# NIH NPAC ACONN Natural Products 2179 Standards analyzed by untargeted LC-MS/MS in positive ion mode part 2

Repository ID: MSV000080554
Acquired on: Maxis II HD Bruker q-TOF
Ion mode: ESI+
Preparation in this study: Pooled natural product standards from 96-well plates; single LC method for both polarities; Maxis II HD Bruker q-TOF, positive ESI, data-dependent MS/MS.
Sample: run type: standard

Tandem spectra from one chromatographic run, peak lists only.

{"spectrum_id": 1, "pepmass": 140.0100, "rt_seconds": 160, "mass": [99.002, 79.000, 124.967, 97.007, 80.990, 126.980, 131.990, 110.009, 95.997, 78.986], "y": [100, 29, 27, 22, 17, 15, 13, 13, 11, 9]}

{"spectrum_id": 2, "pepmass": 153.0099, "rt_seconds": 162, "mass": [97.006, 78.996, 141.017, 101.014, 104.996, 123.009, 140.977, 141.988, 104.958, 118.016], "y": [100, 48, 46, 43, 41, 34, 29, 24, 22, 21]}

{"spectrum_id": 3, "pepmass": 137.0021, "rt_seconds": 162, "mass": [95.009, 86.992, 95.999, 104.013, 116.007, 77.986, 125.012, 87.992, 74.977, 105.002], "y": [100, 63, 51, 36, 28, 19, 13, 8, 6, 5]}

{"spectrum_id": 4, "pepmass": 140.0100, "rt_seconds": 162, "mass": [99.003, 97.004, 78.996, 124.964, 107.001, 80.991, 125.978, 110.989, 122.987, 126.976], "y": [100, 73, 45, 25, 25, 22, 19, 18, 14, 14]}

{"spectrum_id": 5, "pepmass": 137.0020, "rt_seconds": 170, "mass": [95.009, 86.992, 95.998, 86.001, 77.988, 104.015, 116.006, 97.002, 125.009, 76.997], "y": [100, 49, 43, 42, 30, 24, 15, 12, 9, 8]}

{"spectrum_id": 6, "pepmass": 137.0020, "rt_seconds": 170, "mass": [95.009, 95.999, 86.993, 104.013, 86.003, 77.988, 87.929, 105.010, 76.999, 116.004], "y": [100, 78, 73, 45, 35, 33, 8, 8, 7, 7]}

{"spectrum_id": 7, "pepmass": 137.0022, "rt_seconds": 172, "mass": [95.009, 95.999, 86.993, 104.014, 77.988, 116.007, 86.002, 87.993, 71.008, 97.003], "y": [100, 54, 52, 39, 16, 10, 8, 7, 3, 3]}

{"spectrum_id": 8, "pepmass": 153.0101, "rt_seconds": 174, "mass": [97.009, 123.010, 141.015, 78.996, 109.010, 118.015, 108.990, 110.018, 140.972, 104.994], "y": [100, 38, 31, 29, 25, 22, 21, 21, 20, 19]}

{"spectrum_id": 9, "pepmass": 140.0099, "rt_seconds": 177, "mass": [97.007, 99.000, 80.989, 124.964, 104.019, 89.007, 106.989, 79.022, 78.966, 87.927], "y": [100, 56, 45, 38, 16, 15, 15, 14, 14, 12]}

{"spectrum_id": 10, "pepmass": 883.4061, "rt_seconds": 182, "mass": [712.351, 237.029, 883.412, 279.037, 712.858, 713.359, 107.086, 219.017, 489.255, 161.136], "y": [100, 64, 57, 54, 49, 42, 28, 28, 27, 26]}

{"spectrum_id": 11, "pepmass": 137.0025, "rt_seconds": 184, "mass": [95.009, 95.999, 86.993, 104.014, 86.004, 116.005, 77.988, 97.005, 88.000, 125.012], "y": [100, 86, 73, 37, 36, 25, 24, 12, 11, 8]}

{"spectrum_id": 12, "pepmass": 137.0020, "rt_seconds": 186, "mass": [95.009, 86.992, 95.998, 104.014, 86.003, 77.987, 97.005, 116.007, 108.007, 78.991], "y": [100, 73, 72, 37, 34, 30, 13, 8, 6, 5]}

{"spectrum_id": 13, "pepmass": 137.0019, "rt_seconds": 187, "mass": [95.009, 95.999, 86.993, 104.014, 86.002, 77.989, 87.995, 116.004, 97.995, 76.999], "y": [100, 93, 53, 46, 23, 22, 12, 8, 7, 6]}

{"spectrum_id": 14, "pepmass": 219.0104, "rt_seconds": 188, "mass": [159.007, 140.996, 143.981, 78.997, 92.975, 117.016, 134.958, 161.000, 160.948, 194.986], "y": [100, 36, 29, 12, 10, 9, 9, 6, 6, 5]}

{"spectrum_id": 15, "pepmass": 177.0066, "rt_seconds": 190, "mass": [95.009, 104.014, 86.003, 96.005, 117.005, 116.006, 105.012, 125.012, 86.995, 97.004], "y": [100, 53, 31, 23, 22, 20, 17, 15, 15, 13]}

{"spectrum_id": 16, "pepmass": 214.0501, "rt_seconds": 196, "mass": [91.054, 95.009, 152.992, 134.980, 104.014, 187.112, 86.003, 135.029, 154.047, 184.047], "y": [100, 33, 30, 27, 25, 22, 21, 18, 16, 15]}

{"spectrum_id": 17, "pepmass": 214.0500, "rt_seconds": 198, "mass": [95.010, 91.053, 152.989, 134.978, 104.014, 86.003, 155.085, 155.061, 187.111, 116.007], "y": [100, 89, 46, 39, 34, 29, 23, 22, 20, 19]}

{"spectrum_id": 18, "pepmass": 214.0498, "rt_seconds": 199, "mass": [95.009, 104.016, 91.055, 116.006, 125.011, 134.980, 152.989, 86.003, 187.114, 155.085], "y": [100, 71, 63, 48, 43, 34, 33, 25, 19, 18]}

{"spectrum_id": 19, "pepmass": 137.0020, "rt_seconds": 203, "mass": [95.009, 86.992, 95.998, 86.003, 104.014, 77.987, 116.006, 76.997, 105.004, 102.953], "y": [100, 65, 57, 44, 33, 31, 15, 11, 7, 6]}

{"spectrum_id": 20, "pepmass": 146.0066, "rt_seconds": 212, "mass": [95.008, 104.012, 96.007, 86.000, 136.937, 108.958, 90.947, 116.007, 89.999, 69.991], "y": [100, 39, 29, 25, 19, 17, 17, 14, 13, 12]}

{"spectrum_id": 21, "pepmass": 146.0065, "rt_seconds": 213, "mass": [96.001, 104.015, 86.000, 95.007, 86.992, 118.905, 136.947, 105.005, 71.930, 90.947], "y": [100, 97, 85, 69, 60, 47, 43, 37, 36, 34]}

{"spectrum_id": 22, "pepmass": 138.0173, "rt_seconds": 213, "mass": [86.995, 104.017, 96.001, 96.998, 95.007, 121.984, 87.997, 117.006, 74.009, 95.046], "y": [100, 63, 55, 36, 19, 17, 15, 14, 14, 13]}

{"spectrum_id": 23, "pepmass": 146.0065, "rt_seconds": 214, "mass": [95.009, 86.993, 104.012, 96.000, 70.957, 108.960, 86.004, 77.989, 116.909, 96.998], "y": [100, 92, 34, 33, 30, 29, 25, 25, 21, 20]}

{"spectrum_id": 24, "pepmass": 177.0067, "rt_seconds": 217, "mass": [95.009, 104.015, 96.008, 86.004, 116.006, 105.014, 117.004, 147.005, 118.004, 146.007], "y": [100, 56, 53, 30, 22, 21, 20, 16, 11, 10]}

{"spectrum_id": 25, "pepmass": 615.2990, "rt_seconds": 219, "mass": [79.021, 477.268, 431.257, 459.254, 413.245, 229.121, 253.123, 187.116, 211.111, 432.268], "y": [100, 21, 19, 16, 14, 11, 11, 10, 10, 10]}

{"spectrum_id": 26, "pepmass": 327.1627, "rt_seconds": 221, "mass": [79.019, 170.919, 188.924, 155.887, 80.018, 171.904, 169.039, 181.103, 185.131, 221.031], "y": [100, 38, 21, 19, 16, 16, 15, 15, 14, 13]}

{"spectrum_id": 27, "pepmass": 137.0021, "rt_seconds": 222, "mass": [95.008, 96.000, 104.015, 86.993, 86.002, 77.988, 87.998, 97.003, 116.005, 78.993], "y": [100, 67, 64, 58, 46, 39, 18, 12, 11, 8]}

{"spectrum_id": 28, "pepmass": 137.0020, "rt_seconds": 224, "mass": [95.999, 95.009, 86.994, 104.013, 86.003, 76.997, 116.006, 77.982, 99.004, 108.010], "y": [100, 87, 80, 63, 40, 13, 13, 13, 10, 7]}

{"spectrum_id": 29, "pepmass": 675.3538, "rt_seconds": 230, "mass": [79.020, 477.266, 459.256, 431.259, 495.276, 413.248, 159.118, 231.138, 299.130, 247.134], "y": [100, 97, 74, 48, 42, 29, 28, 27, 27, 26]}

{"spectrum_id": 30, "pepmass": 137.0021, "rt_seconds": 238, "mass": [104.016, 95.998, 95.007, 86.991, 86.005, 77.985, 120.969, 125.011, 108.010, 102.953], "y": [100, 75, 74, 68, 36, 29, 11, 9, 8, 8]}
